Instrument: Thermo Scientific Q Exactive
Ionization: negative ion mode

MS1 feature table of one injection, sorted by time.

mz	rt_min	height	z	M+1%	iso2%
309.092	4.05	2.1e5	-	-	-
381.149	4.05	2.1e5	-	-	-
309.075	4.05	2.0e5	-	-	-
409.164	4.05	2.0e5	-	-	-
357.169	4.05	2.0e5	-	-	-
317.161	4.05	2.0e5	-	-	-
267.090	4.05	2.0e5	-	-	-
327.255	4.05	2.0e5	-	-	-
125.097	4.05	1.9e5	-	-	-
335.091	4.05	1.9e5	-	-	-
407.148	4.05	1.8e5	-	-	-
387.167	4.05	1.8e5	-	-	-
167.071	4.05	1.7e5	-	-	-
435.180	4.05	1.7e5	-	-	-
261.098	4.05	1.7e5	-	-	-
141.092	4.05	1.7e5	-	-	-
353.102	4.05	1.6e5	-	-	-
85.030	4.05	1.6e5	-	-	-
383.244	4.05	1.6e5	-	-	-
279.064	4.05	1.5e5	-	-	-
307.205	4.05	1.5e5	-	-	-
95.025	4.05	1.4e6	-	-	-
864.576	4.05	1.1e6	1	58	-
171.103	4.05	9.8e5	-	-	-
277.122	4.05	7.7e5	-	-	-
279.101	4.05	7.4e5	-	-	-
293.080	4.05	7.3e5	-	-	-
241.031	4.05	7.0e5	-	-	-
201.077	4.05	5.1e5	-	-	-
293.117	4.05	5.0e5	-	-	-
325.106	4.05	4.9e5	-	-	-
251.069	4.05	4.3e5	-	-	-
351.122	4.05	4.2e5	-	-	-
169.087	4.05	3.9e5	-	-	-
99.045	4.05	3.8e5	-	-	-
101.024	4.05	3.7e5	-	-	-
225.114	4.05	3.4e5	-	-	-
327.182	4.05	3.2e5	-	-	-
357.156	4.05	3.0e5	-	-	-
127.077	4.05	2.9e5	-	-	-
136.077	4.05	2.8e5	-	-	-
279.118	4.05	2.4e5	-	-	-
226.122	4.05	2.2e5	-	-	-
349.215	4.05	2.1e5	-	-	-
275.106	4.05	2.0e5	-	-	-
864.532	4.05	1.9e5	-	-	-
155.108	4.05	1.8e5	-	-	-
814.517	4.05	1.8e5	-	-	-
139.077	4.05	1.8e5	-	-	-
263.106	4.05	1.7e5	-	-	-
111.082	4.05	1.7e5	-	-	-
347.200	4.05	1.6e5	-	-	-
263.070	4.05	1.6e5	-	-	-
269.061	4.05	1.6e5	-	-	-
175.061	4.05	1.5e5	-	-	-
115.077	4.06	5.4e5	-	-	-
199.098	4.06	4.3e5	-	-	-
203.093	4.06	3.5e5	-	-	-
281.080	4.06	3.0e5	-	-	-
295.077	4.06	2.6e5	-	-	-
183.103	4.06	2.3e5	-	-	-
335.109	4.06	2.0e5	-	-	-
821.569	4.06	1.8e5	-	-	-
336.249	4.06	1.7e5	-	-	-
311.091	4.06	1.6e5	-	-	-
143.071	4.06	7.5e5	-	-	-
334.252	4.06	4.4e5	-	-	-
143.035	4.06	2.2e5	-	-	-
333.112	4.07	7.1e5	-	-	-
101.061	4.07	3.6e5	-	-	-
269.080	4.07	3.5e5	-	-	-
127.040	4.08	1.1e6	-	-	-
816.577	4.08	7.1e5	1	53	-
117.056	4.08	1.8e5	-	-	-
159.067	4.09	6.9e5	-	-	-
313.100	4.09	3.1e5	-	-	-
83.050	4.09	2.0e5	-	-	-
820.567	4.10	3.4e5	-	-	-
145.014	4.10	3.8e5	-	-	-
71.014	4.11	8.8e5	-	-	-
136.892	4.12	4.5e5	-	-	-
135.895	4.15	1.8e5	-	-	-
208.935	4.23	2.1e5	-	-	-
141.017	4.26	5.2e5	-	-	-
159.067	4.26	2.4e5	-	-	-
159.066	4.32	2.1e5	-	-	-
179.038	4.38	2.0e5	-	-	-
155.002	4.38	1.3e6	-	-	-
339.200	4.39	1.6e5	-	-	-
98.949	4.63	2.7e5	-	-	-
252.942	4.72	2.1e5	-	-	-
330.919	4.81	2.9e5	-	-	-
159.067	4.83	2.0e5	-	-	-
159.067	4.85	1.8e5	-	-	-
159.067	4.89	2.1e5	-	-	-
159.066	4.92	1.9e5	-	-	-
159.067	4.97	1.9e5	-	-	-
159.067	5.01	1.7e5	-	-	-
886.554	5.34	3.3e5	-	-	-
514.285	5.38	3.3e5	-	-	-
